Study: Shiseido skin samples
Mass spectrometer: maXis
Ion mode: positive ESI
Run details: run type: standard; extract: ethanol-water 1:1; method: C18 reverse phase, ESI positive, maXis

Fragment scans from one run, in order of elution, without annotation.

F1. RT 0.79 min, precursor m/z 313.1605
139.0345 95
177.0723 60
179.0662 50
195.0850 44
197.0752 123
235.1127 66
293.1536 999
294.1553 144

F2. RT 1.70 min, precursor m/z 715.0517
332.8819 138
392.8307 193
410.8507 180
428.8575 305
446.8731 323
464.8739 348
484.9752 139
580.9556 999
581.9596 176
582.9672 157

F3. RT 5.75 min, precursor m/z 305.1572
151.0263 106
157.0858 125
182.0724 92
205.8717 79
227.1998 173
229.0782 79
237.0601 101
297.8930 96
303.1181 69
305.1563 999

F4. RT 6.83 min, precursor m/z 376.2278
189.0395 45
189.0775 46
245.0699 71
248.1090 83
257.1136 267
263.0800 149
283.2603 209
333.1238 43
354.2082 53
376.2310 999

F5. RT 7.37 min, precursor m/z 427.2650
182.0707 73
226.0925 79
241.0969 56
287.1226 53
311.2956 211
315.2042 90
315.7027 109
352.2351 55
425.2816 130
427.2640 999

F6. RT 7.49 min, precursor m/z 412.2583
263.0787 57
279.1296 71
289.0921 36
293.0901 68
307.1046 76
311.2951 144
312.2946 48
337.2079 52
390.2414 42
412.2579 999

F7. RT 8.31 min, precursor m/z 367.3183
138.9473 35
185.1361 35
274.7725 39
300.8848 137
322.8644 151
325.3622 139
362.7755 54
365.1504 172
365.3105 133
367.3236 999

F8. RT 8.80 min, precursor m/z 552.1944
223.0658 629
225.0423 849
239.0916 645
267.0005 537
297.0828 493
299.0627 999
355.0658 761
371.1018 833
372.1020 705
445.1189 613

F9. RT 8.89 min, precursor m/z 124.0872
83.0630 23
124.0876 999

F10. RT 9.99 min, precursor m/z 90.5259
79.0182 304
88.0231 999
